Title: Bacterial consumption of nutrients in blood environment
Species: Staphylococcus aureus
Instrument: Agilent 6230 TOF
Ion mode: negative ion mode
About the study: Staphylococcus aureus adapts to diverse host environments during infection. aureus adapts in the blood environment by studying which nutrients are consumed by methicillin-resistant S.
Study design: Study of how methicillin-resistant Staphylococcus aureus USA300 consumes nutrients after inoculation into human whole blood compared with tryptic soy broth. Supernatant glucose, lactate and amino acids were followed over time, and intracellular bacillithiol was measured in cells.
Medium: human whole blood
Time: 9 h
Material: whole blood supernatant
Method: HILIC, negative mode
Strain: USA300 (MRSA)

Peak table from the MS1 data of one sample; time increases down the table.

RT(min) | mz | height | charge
2.75 | 126.987 | 6.5e3 | -
2.75 | 746.245 | 6.3e3 | -
2.75 | 107.024 | 6.0e3 | -
2.77 | 597.157 | 1.7e4 | 1
2.77 | 302.013 | 1.3e4 | -
2.77 | 503.166 | 1.2e4 | -
2.77 | 461.900 | 1.2e4 | -
2.79 | 480.142 | 2.5e4 | -
2.79 | 559.877 | 1.4e4 | -
2.79 | 464.312 | 1.1e4 | -
2.79 | 755.834 | 8.0e3 | -
2.79 | 679.835 | 7.0e3 | -
2.79 | 581.861 | 6.4e3 | -
2.80 | 133.942 | 2.2e4 | -
2.80 | 499.168 | 1.8e4 | 1
2.80 | 885.546 | 1.3e4 | -
2.80 | 622.241 | 1.2e4 | -
2.80 | 562.288 | 1.2e4 | -
2.80 | 373.056 | 9.6e3 | -
2.80 | 625.288 | 8.7e3 | -
2.80 | 431.209 | 8.1e3 | -
2.80 | 640.302 | 6.4e3 | -
2.82 | 551.080 | 2.6e4 | 1
2.82 | 439.170 | 1.2e4 | -
2.82 | 141.922 | 8.4e3 | -
2.82 | 587.248 | 8.4e3 | -
2.82 | 787.520 | 7.2e3 | -
2.82 | 559.198 | 6.8e3 | -
2.84 | 667.303 | 3.2e4 | 1
2.84 | 530.224 | 1.1e4 | -
2.84 | 573.229 | 8.3e3 | -
2.84 | 364.948 | 8.2e3 | -
2.84 | 225.030 | 7.5e3 | -
2.84 | 479.181 | 7.5e3 | -
2.84 | 498.105 | 7.1e3 | -
2.84 | 400.910 | 6.7e3 | -
2.84 | 641.291 | 6.5e3 | -
2.84 | 462.297 | 5.9e3 | -
2.85 | 681.316 | 2.3e4 | 1
2.85 | 401.127 | 2.0e4 | -
2.85 | 418.116 | 1.8e4 | -
2.85 | 516.205 | 1.5e4 | -
2.85 | 502.162 | 1.2e4 | -
2.85 | 254.976 | 1.0e4 | -
2.85 | 695.331 | 8.6e3 | -
2.85 | 654.301 | 8.3e3 | -
2.85 | 839.162 | 7.9e3 | -
2.85 | 311.050 | 7.7e3 | -
2.85 | 294.921 | 7.3e3 | -
2.85 | 204.030 | 6.9e3 | -
2.85 | 362.947 | 6.8e3 | -
2.85 | 147.022 | 6.3e3 | -
2.85 | 549.111 | 6.0e3 | -
2.87 | 630.816 | 2.4e4 | -
2.87 | 390.872 | 1.8e4 | -
2.87 | 476.219 | 1.8e4 | -
2.87 | 510.858 | 1.6e4 | -
2.87 | 469.138 | 1.6e4 | -
2.87 | 378.240 | 1.5e4 | -
2.87 | 573.059 | 9.7e3 | -
2.87 | 517.204 | 9.2e3 | -
2.87 | 560.261 | 8.3e3 | -
2.87 | 173.999 | 8.1e3 | -
2.87 | 311.046 | 7.8e3 | -
2.87 | 256.917 | 7.0e3 | -
2.87 | 553.264 | 6.8e3 | -
2.87 | 437.054 | 6.8e3 | -
2.87 | 295.130 | 6.5e3 | -
2.87 | 741.188 | 6.3e3 | -
2.87 | 482.173 | 6.2e3 | -
2.89 | 532.840 | 3.0e4 | -
2.89 | 652.798 | 1.9e4 | 2
2.89 | 669.314 | 1.1e4 | -
2.89 | 455.117 | 9.2e3 | -
2.89 | 529.113 | 7.8e3 | -
2.89 | 671.036 | 7.4e3 | -
2.89 | 417.199 | 6.6e3 | -
2.90 | 196.926 | 2.7e4 | -
2.90 | 750.776 | 1.3e4 | -
2.90 | 272.918 | 1.2e4 | -
2.90 | 654.287 | 8.1e3 | -
2.90 | 445.222 | 6.8e3 | -
2.92 | 83.975 | 2.2e4 | -
2.92 | 655.300 | 1.1e4 | -
2.92 | 277.062 | 1.1e4 | -
2.92 | 772.757 | 9.2e3 | -
2.92 | 535.235 | 8.1e3 | -
2.92 | 683.327 | 7.7e3 | -
2.92 | 296.048 | 6.9e3 | -
2.92 | 175.029 | 6.8e3 | -
2.94 | 534.257 | 1.4e4 | -
2.94 | 436.281 | 1.4e4 | -
2.94 | 174.948 | 9.7e3 | -
2.94 | 183.012 | 6.5e3 | -
2.94 | 351.062 | 6.4e3 | -
2.94 | 482.181 | 6.1e3 | -
2.97 | 160.970 | 1.8e4 | -
2.97 | 312.057 | 1.1e4 | -
2.97 | 161.001 | 9.0e3 | -
2.97 | 323.164 | 7.9e3 | -
